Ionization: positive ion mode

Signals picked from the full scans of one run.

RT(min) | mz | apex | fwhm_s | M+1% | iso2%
17.40 | 687.651 | 4.5e1 | 4 | - | -
17.40 | 570.601 | 3.6e1 | 8 | - | -
17.40 | 598.633 | 3.5e1 | 9 | - | -
17.40 | 700.538 | 2.9e1 | 3 | - | -
17.41 | 684.632 | 5.1e1 | 7 | - | -
17.41 | 714.687 | 4.0e1 | 11 | - | -
17.41 | 520.491 | 3.4e1 | 6 | - | -
17.41 | 681.602 | 3.4e1 | 6 | - | -
17.41 | 399.314 | 3.1e1 | 3 | - | -
17.42 | 538.528 | 6.9e1 | 13 | - | -
17.42 | 326.344 | 4.9e1 | 3 | - | -
17.42 | 644.507 | 4.5e1 | 5 | - | -
17.42 | 627.561 | 4.1e1 | 9 | - | -
17.42 | 508.487 | 3.9e1 | 9 | - | -
17.42 | 756.703 | 2.6e1 | 3 | - | -
17.42 | 641.678 | 1.7e1 | 3 | - | -
17.42 | 900.652 | 1.7e1 | 8 | - | -
17.43 | 621.611 | 7.1e1 | 41 | - | -
17.43 | 633.597 | 6.9e1 | 5 | - | -
17.43 | 814.493 | 4.8e1 | 2 | - | -
17.43 | 816.606 | 2.7e1 | 10 | - | -
17.43 | 146.985 | 2.5e1 | 8 | - | -
17.43 | 484.477 | 2.4e1 | 5 | - | -
17.43 | 719.729 | 2.1e1 | 6 | - | -
17.43 | 259.158 | 1.6e1 | 5 | - | -
17.43 | 304.299 | 1.6e1 | 5 | - | -
17.44 | 833.474 | 7.1e1 | 3 | - | -
17.44 | 615.553 | 6.2e1 | 12 | - | -
17.44 | 682.649 | 5.8e1 | 7 | - | -
17.44 | 700.662 | 5.4e1 | 12 | - | -
17.44 | 651.664 | 5.1e1 | 5 | - | -
17.44 | 655.598 | 4.6e1 | 9 | - | -
17.44 | 905.521 | 4.6e1 | 3 | - | -
17.44 | 665.663 | 4.2e1 | 5 | - | -
17.44 | 794.425 | 4.0e1 | 3 | - | -
17.44 | 845.598 | 3.9e1 | 3 | - | -
17.44 | 933.497 | 3.3e1 | 5 | - | -
17.44 | 748.445 | 2.9e1 | 3 | - | -
17.44 | 742.719 | 2.6e1 | 4 | - | -
17.44 | 525.520 | 2.5e1 | 4 | - | -
17.44 | 497.492 | 1.6e1 | 4 | - | -
17.45 | 692.403 | 7.1e1 | 4 | - | -
17.45 | 579.550 | 6.4e1 | 3 | - | -
17.45 | 640.578 | 5.9e1 | 6 | - | -
17.45 | 144.986 | 5.4e1 | 4 | - | -
17.45 | 659.629 | 5.0e1 | 4 | - | -
17.45 | 657.606 | 5.0e1 | 16 | - | -
17.45 | 670.624 | 5.0e1 | 6 | - | -
17.45 | 575.531 | 4.2e1 | 3 | - | -
17.45 | 685.637 | 3.4e1 | 7 | - | -
17.45 | 665.359 | 2.3e1 | 2 | - | -
17.45 | 511.500 | 2.2e1 | 6 | - | -
17.45 | 677.657 | 5.3e1 | 4 | - | -
17.45 | 532.479 | 3.9e1 | 3 | - | -
17.45 | 669.604 | 3.8e1 | 8 | - | -
17.45 | 1221.753 | 3.0e1 | 6 | 90 | -
17.45 | 495.470 | 2.2e1 | 6 | - | -
17.46 | 635.626 | 7.1e1 | 14 | - | -
17.46 | 524.519 | 5.8e1 | 12 | - | -
17.46 | 612.642 | 4.1e1 | 7 | - | -
17.46 | 494.463 | 2.8e1 | 13 | - | -
17.46 | 756.725 | 2.7e1 | 3 | - | -
17.46 | 442.311 | 1.8e1 | 4 | - | -
17.47 | 577.541 | 6.4e1 | 10 | - | -
17.47 | 430.913 | 6.2e1 | 13 | - | -
17.47 | 548.509 | 5.2e1 | 5 | - | -
17.47 | 671.618 | 5.0e1 | 33 | - | -
17.47 | 539.536 | 4.6e1 | 14 | - | -
17.47 | 478.429 | 2.2e1 | 6 | - | -
17.47 | 326.875 | 1.8e1 | 5 | - | -
17.47 | 508.928 | 1.7e1 | 3 | - | -
17.48 | 698.657 | 4.7e1 | 14 | - | -
17.48 | 573.509 | 4.0e1 | 8 | - | -
17.48 | 687.662 | 3.4e1 | 5 | - | -
17.48 | 421.333 | 2.9e1 | 3 | - | -
17.48 | 597.513 | 2.8e1 | 4 | - | -
17.48 | 304.972 | 2.8e1 | 5 | - | -
17.48 | 571.604 | 2.1e1 | 4 | - | -
17.49 | 645.602 | 6.4e1 | 12 | - | -
17.49 | 586.533 | 4.3e1 | 11 | - | -
17.49 | 537.516 | 3.9e1 | 13 | - | -
17.49 | 506.465 | 3.2e1 | 15 | - | -
17.49 | 557.464 | 2.4e1 | 5 | - | -
17.50 | 603.556 | 6.4e1 | 31 | - | -
17.50 | 617.566 | 5.9e1 | 6 | - | -
17.50 | 589.548 | 5.4e1 | 8 | - | -
17.50 | 512.518 | 4.6e1 | 19 | - | -
17.50 | 546.504 | 4.5e1 | 11 | - | -
17.50 | 744.705 | 4.2e1 | 3 | - | -
17.50 | 508.478 | 4.1e1 | 10 | 47 | -
17.50 | 215.125 | 4.0e1 | 8 | - | -
17.50 | 760.739 | 3.0e1 | 4 | - | -
17.50 | 197.974 | 2.3e1 | 3 | - | -
17.50 | 603.553 | 6.9e1 | 25 | - | -
17.50 | 661.635 | 6.0e1 | 8 | - | -
17.50 | 704.706 | 5.6e1 | 5 | - | -
17.50 | 720.706 | 4.8e1 | 5 | - | -
17.50 | 728.703 | 4.1e1 | 10 | - | -
17.50 | 717.694 | 3.6e1 | 5 | - | -
17.50 | 667.577 | 2.8e1 | 3 | - | -
17.50 | 518.464 | 2.7e1 | 7 | - | -
17.50 | 673.896 | 2.3e1 | 3 | - | -
17.51 | 658.620 | 7.1e1 | 15 | - | -
17.51 | 605.571 | 6.9e1 | 12 | - | -
17.51 | 643.588 | 5.1e1 | 15 | - | -
17.51 | 551.529 | 4.8e1 | 18 | - | -
17.51 | 736.712 | 4.1e1 | 3 | - | -
17.51 | 629.576 | 4.1e1 | 4 | - | -
17.51 | 572.517 | 3.9e1 | 5 | - | -
17.51 | 469.925 | 3.7e1 | 3 | - | -
17.51 | 533.478 | 3.6e1 | 8 | - | -
17.51 | 584.614 | 3.4e1 | 15 | - | -
17.51 | 519.457 | 3.1e1 | 5 | - | -
17.51 | 523.494 | 2.6e1 | 2 | - | -
17.51 | 725.694 | 2.6e1 | 2 | - | -
17.51 | 482.453 | 2.3e1 | 5 | - | -
17.52 | 575.521 | 5.5e1 | 5 | - | -
17.52 | 754.696 | 2.6e1 | 3 | - | -
17.53 | 526.530 | 6.4e1 | 6 | - | -
17.53 | 633.609 | 6.4e1 | 8 | - | -
17.53 | 589.539 | 5.9e1 | 22 | - | -
17.53 | 631.591 | 5.3e1 | 3 | - | -
17.53 | 668.608 | 5.1e1 | 6 | - | -
17.53 | 716.692 | 5.0e1 | 5 | - | -
17.53 | 549.516 | 4.1e1 | 6 | - | -
17.53 | 443.322 | 3.3e1 | 5 | - | -
17.53 | 528.544 | 3.1e1 | 5 | - | -
17.53 | 737.702 | 3.0e1 | 6 | - | -
17.53 | 498.496 | 2.9e1 | 3 | - | -
17.53 | 686.521 | 2.8e1 | 2 | - | -
17.53 | 545.479 | 2.5e1 | 3 | - | -
17.53 | 531.462 | 2.1e1 | 3 | - | -
17.53 | 702.860 | 1.7e1 | 6 | - | -
17.53 | 500.521 | 1.7e1 | 7 | - | -
17.54 | 579.558 | 6.8e1 | 17 | - | -
17.54 | 673.633 | 5.2e1 | 6 | - | -
17.54 | 683.636 | 5.2e1 | 4 | - | -
17.54 | 696.671 | 5.0e1 | 7 | - | -
17.54 | 522.503 | 5.0e1 | 16 | - | -
17.54 | 669.614 | 4.8e1 | 9 | - | -
17.54 | 643.580 | 4.6e1 | 8 | - | -
17.54 | 561.517 | 4.5e1 | 8 | - | -
17.54 | 710.666 | 4.5e1 | 6 | - | -
17.54 | 679.696 | 4.2e1 | 4 | - | -
17.54 | 613.528 | 3.8e1 | 6 | - | -
17.54 | 559.491 | 3.0e1 | 4 | - | -
17.54 | 487.357 | 2.8e1 | 2 | - | -
17.54 | 569.463 | 2.1e1 | 4 | - | -
17.55 | 540.547 | 7.0e1 | 45 | - | -
17.55 | 647.620 | 6.5e1 | 17 | - | -
17.55 | 548.514 | 6.3e1 | 19 | - | -
17.55 | 702.683 | 5.6e1 | 3 | - | -
17.55 | 723.659 | 3.8e1 | 7 | - | -
17.55 | 520.480 | 3.6e1 | 7 | - | -
17.55 | 304.974 | 3.1e1 | 8 | - | -
17.55 | 584.495 | 2.2e1 | 5 | - | -
17.55 | 197.976 | 1.9e1 | 3 | - | -
17.55 | 471.338 | 1.9e1 | 9 | - | -
17.55 | 722.424 | 1.8e1 | 5 | 59 | -
17.55 | 530.471 | 1.7e1 | 6 | - | -
17.55 | 642.599 | 5.6e1 | 6 | - | -
17.55 | 273.168 | 5.1e1 | 15 | - | -
17.55 | 601.542 | 4.6e1 | 9 | - | -
17.55 | 429.370 | 4.5e1 | 3 | - | -
17.55 | 776.737 | 2.5e1 | 5 | - | -
17.55 | 455.313 | 2.1e1 | 10 | - | -
17.55 | 528.553 | 2.0e1 | 4 | - | -
17.56 | 704.695 | 6.2e1 | 5 | - | -
17.56 | 722.696 | 5.5e1 | 6 | - | -
17.56 | 656.598 | 5.4e1 | 3 | - | -
17.56 | 670.615 | 4.9e1 | 3 | - | -
17.56 | 687.651 | 4.3e1 | 4 | - | -
17.56 | 738.698 | 4.2e1 | 12 | 35 | -
17.56 | 273.164 | 4.2e1 | 13 | - | -
17.56 | 627.548 | 3.6e1 | 7 | - | -
17.56 | 182.189 | 3.5e1 | 15 | - | -
17.56 | 539.532 | 2.7e1 | 3 | - | -
17.57 | 652.659 | 6.9e1 | 4 | - | -
17.57 | 532.480 | 3.9e1 | 8 | - | -
17.57 | 713.657 | 2.9e1 | 6 | - | -
17.57 | 217.104 | 2.7e1 | 5 | - | -
17.58 | 702.666 | 5.7e1 | 4 | - | -
17.58 | 570.590 | 4.3e1 | 12 | - | -
17.58 | 639.661 | 3.3e1 | 4 | - | -
17.58 | 542.552 | 2.7e1 | 3 | - | -
17.58 | 326.882 | 2.5e1 | 3 | - | -
17.58 | 492.447 | 2.0e1 | 8 | - | -
17.59 | 201.233 | 6.4e1 | 4 | - | -
17.59 | 649.643 | 5.3e1 | 5 | - | -
17.59 | 128.144 | 5.3e1 | 3 | - | -
17.59 | 401.944 | 3.7e1 | 7 | - | -
17.59 | 558.495 | 3.3e1 | 8 | - | -
17.59 | 571.499 | 2.9e1 | 8 | - | -
17.59 | 535.494 | 2.9e1 | 6 | - | -
17.59 | 685.639 | 2.9e1 | 4 | - | -
17.59 | 102.093 | 1.8e1 | 4 | - | -
17.60 | 524.517 | 4.8e1 | 8 | - | -
17.60 | 565.541 | 4.8e1 | 3 | - | -
17.60 | 669.601 | 3.7e1 | 4 | - | -
17.60 | 572.507 | 3.5e1 | 3 | - | -
